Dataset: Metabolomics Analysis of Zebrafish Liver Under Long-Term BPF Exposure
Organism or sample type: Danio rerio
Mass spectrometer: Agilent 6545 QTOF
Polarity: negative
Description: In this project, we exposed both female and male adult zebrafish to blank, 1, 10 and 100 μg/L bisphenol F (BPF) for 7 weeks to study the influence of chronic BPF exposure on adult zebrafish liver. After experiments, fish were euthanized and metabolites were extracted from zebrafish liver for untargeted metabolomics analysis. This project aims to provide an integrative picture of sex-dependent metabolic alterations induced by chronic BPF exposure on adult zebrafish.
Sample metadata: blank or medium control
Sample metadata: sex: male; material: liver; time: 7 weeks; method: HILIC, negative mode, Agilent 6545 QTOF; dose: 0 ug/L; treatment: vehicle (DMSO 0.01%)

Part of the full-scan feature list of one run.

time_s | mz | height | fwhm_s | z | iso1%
483 | 293.2 | 3.5e2 | 19 | - | -
484 | 154.9 | 6.7e2 | 21 | - | -
487 | 259.0 | 1.2e3 | 9 | - | -
488 | 143.1 | 2.9e2 | 12 | - | -
492 | 91.0 | 1.6e3 | 55 | - | -
493 | 97.0 | 2.1e3 | 15 | - | -
495 | 119.0 | 1.4e3 | 14 | - | -
499 | 89.0 | 4.6e2 | 23 | - | -
501 | 91.0 | 1.4e3 | 14 | - | -
502 | 101.0 | 3.6e3 | 17 | - | -
505 | 97.0 | 3.8e2 | 13 | - | -
507 | 198.9 | 4.1e2 | 5 | - | -
508 | 117.0 | 7.4e3 | 10 | - | -
508 | 182.9 | 6.5e2 | 16 | - | -
509 | 161.0 | 3.0e3 | 10 | - | -
509 | 73.0 | 2.6e3 | 10 | - | -
510 | 138.9 | 6.3e2 | 14 | - | -
511 | 204.9 | 3.1e2 | 8 | - | -
511 | 97.0 | 2.9e2 | 8 | - | -
516 | 101.0 | 7.2e3 | 15 | - | -
517 | 123.0 | 1.0e3 | 12 | - | -
518 | 145.0 | 1.4e3 | 21 | - | -
518 | 85.0 | 3.4e2 | 23 | - | -
519 | 167.0 | 7.9e2 | 10 | - | -
519 | 188.9 | 3.6e2 | 11 | - | -
528 | 97.0 | 4.5e2 | 15 | - | -
532 | 91.0 | 1.5e3 | 27 | - | -
536 | 145.1 | 7.9e2 | 10 | - | -
536 | 194.9 | 7.7e2 | 58 | - | -
542 | 133.0 | 4.2e2 | 74 | - | -
543 | 143.1 | 3.0e2 | 16 | - | -
549 | 85.0 | 3.3e2 | 10 | - | -
551 | 115.1 | 3.4e2 | 32 | - | -
554 | 320.1 | 3.6e2 | 5 | - | -
558 | 97.0 | 4.8e2 | 27 | - | -
560 | 85.0 | 3.6e2 | 7 | - | -
561 | 293.2 | 3.1e2 | 46 | - | -
575 | 97.0 | 4.6e2 | 18 | - | -
585 | 105.9 | 4.1e2 | 221 | - | -
617 | 115.1 | 4.1e2 | 39 | - | -
618 | 97.0 | 5.4e2 | 95 | - | -
636 | 133.0 | 3.1e2 | 10 | - | -
648 | 232.9 | 9.5e2 | 189 | - | -
648 | 174.0 | 5.9e2 | 198 | - | -
653 | 173.0 | 5.1e3 | 245 | - | -
666 | 116.9 | 3.3e2 | 9 | - | -
668 | 154.9 | 1.0e3 | 204 | - | -
708 | 97.0 | 4.3e2 | 30 | - | -
714 | 97.0 | 3.8e2 | 15 | - | -
715 | 157.0 | 2.9e2 | 10 | - | -
731 | 97.0 | 4.5e2 | 6 | - | -
732 | 293.2 | 3.8e2 | 211 | - | -
733 | 85.0 | 3.1e2 | 7 | - | -
740 | 97.0 | 3.5e2 | 12 | - | -
756 | 97.0 | 4.1e2 | 11 | - | -
782 | 97.0 | 4.2e2 | 65 | - | -
831 | 191.0 | 9.9e2 | 65 | - | -
837 | 97.0 | 1.1e3 | 55 | - | -
840 | 175.0 | 3.1e3 | 175 | - | -
844 | 97.0 | 3.3e2 | 6 | - | -
847 | 156.9 | 5.4e2 | 178 | - | -
851 | 293.2 | 2.9e2 | 13 | - | -
860 | 293.2 | 3.1e2 | 13 | - | -
895 | 115.1 | 3.0e2 | 8 | - | -
899 | 293.2 | 3.4e2 | 32 | - | -
899 | 97.0 | 3.0e2 | 7 | - | -
957 | 293.2 | 4.9e2 | 34 | - | -
960 | 91.0 | 1.8e3 | 423 | - | -
961 | 173.0 | 5.1e3 | 10 | - | -
961 | 337.9 | 2.1e3 | 5 | - | -
961 | 232.9 | 8.5e2 | 10 | - | -
961 | 325.0 | 4.2e2 | 21 | - | -
962 | 249.0 | 5.2e4 | 5 | - | -
965 | 119.0 | 4.1e4 | 10 | 1 | 5
965 | 966.0 | 5.7e3 | 16 | 1 | 17
976 | 85.0 | 3.3e2 | 14 | - | -
977 | 246.0 | 3.4e2 | 19 | - | -
984 | 183.0 | 3.3e2 | 23 | - | -
986 | 281.0 | 3.0e2 | 36 | - | -
990 | 103.0 | 3.5e2 | 18 | - | -
994 | 119.0 | 1.6e4 | 8 | - | -
999 | 325.0 | 3.3e2 | 33 | - | -
1006 | 119.0 | 1.5e4 | 14 | - | -
1008 | 281.0 | 3.0e2 | 30 | - | -
1025 | 119.0 | 1.4e4 | 9 | - | -
1029 | 196.0 | 3.5e2 | 99 | - | -
1035 | 119.0 | 1.4e4 | 19 | - | -
1050 | 325.0 | 3.0e2 | 13 | - | -
1054 | 119.0 | 1.3e4 | 11 | - | -
1059 | 85.0 | 3.0e2 | 16 | - | -
1064 | 119.0 | 1.4e4 | 4 | - | -
1068 | 103.0 | 4.1e2 | 85 | - | -
1074 | 119.0 | 1.3e4 | 11 | - | -
1079 | 119.0 | 1.3e4 | 6 | - | -
1083 | 196.0 | 3.4e2 | 23 | - | -
1097 | 119.0 | 1.3e4 | 18 | - | -
1101 | 281.0 | 3.2e2 | 40 | - | -
1111 | 119.0 | 1.3e4 | 8 | - | -
1111 | 196.0 | 3.2e2 | 19 | - | -
1112 | 85.0 | 3.3e2 | 33 | - | -
1116 | 103.0 | 4.7e2 | 6 | - | -
1119 | 119.0 | 1.3e4 | 4 | - | -
1138 | 491.0 | 3.1e2 | 8 | - | -
1144 | 119.0 | 1.3e4 | 15 | - | -
1145 | 103.0 | 3.7e2 | 59 | - | -
1149 | 196.0 | 3.7e2 | 27 | - | -
1150 | 95.0 | 2.9e2 | 9 | - | -
1152 | 281.0 | 3.3e2 | 51 | - | -
1164 | 119.0 | 1.3e4 | 7 | - | -
1167 | 119.0 | 1.2e4 | 8 | - | -
1168 | 85.0 | 3.2e2 | 45 | - | -
1180 | 119.0 | 1.2e4 | 11 | - | -
1188 | 265.0 | 3.1e2 | 10 | - | -
1194 | 119.0 | 1.2e4 | 13 | - | -
1205 | 119.0 | 1.2e4 | 8 | - | -
1205 | 325.0 | 3.4e2 | 12 | - | -
1208 | 95.0 | 3.6e2 | 14 | - | -
1208 | 85.0 | 3.3e2 | 49 | - | -
1222 | 119.0 | 1.2e4 | 4 | - | -
1232 | 119.0 | 1.2e4 | 12 | - | -
1236 | 325.0 | 3.0e2 | 24 | - | -
1237 | 281.0 | 3.2e2 | 24 | - | -
1244 | 119.0 | 1.2e4 | 11 | - | -
1257 | 119.0 | 1.2e4 | 5 | - | -
1260 | 196.0 | 3.1e2 | 16 | - | -
1261 | 491.0 | 3.2e2 | 36 | - | -
1262 | 103.0 | 3.5e2 | 10 | - | -
1266 | 119.0 | 1.2e4 | 12 | - | -
1267 | 85.0 | 3.4e2 | 13 | - | -
1284 | 85.0 | 3.5e2 | 11 | - | -
1285 | 196.0 | 2.9e2 | 17 | - | -
1300 | 85.0 | 3.1e2 | 17 | - | -
1303 | 281.0 | 2.9e2 | 9 | - | -
1310 | 119.0 | 1.2e4 | 36 | - | -
1317 | 85.0 | 3.0e2 | 16 | - | -
1320 | 491.0 | 3.0e2 | 11 | - | -
1322 | 103.0 | 3.7e2 | 16 | - | -
1323 | 281.0 | 3.6e2 | 20 | - | -
1336 | 85.0 | 3.7e2 | 7 | - | -
1337 | 119.0 | 1.2e4 | 7 | - | -
1343 | 103.0 | 2.9e2 | 14 | - | -
1344 | 119.0 | 1.2e4 | 5 | - | -
1351 | 246.0 | 3.6e2 | 23 | - | -
1352 | 85.0 | 3.4e2 | 42 | - | -
1352 | 325.0 | 3.2e2 | 6 | - | -
1359 | 281.0 | 3.8e2 | 59 | - | -
1366 | 119.0 | 1.2e4 | 10 | - | -
1371 | 119.0 | 1.2e4 | 8 | - | -
1372 | 196.0 | 2.9e2 | 14 | - | -
1372 | 491.0 | 2.9e2 | 43 | - | -
1375 | 103.0 | 3.4e2 | 40 | - | -
1399 | 119.0 | 1.2e4 | 8 | - | -
1404 | 103.0 | 3.4e2 | 15 | - | -
1404 | 325.0 | 3.0e2 | 14 | - | -
1406 | 119.0 | 1.2e4 | 7 | - | -
1417 | 119.0 | 1.2e4 | 10 | - | -
1428 | 119.0 | 1.2e4 | 11 | - | -
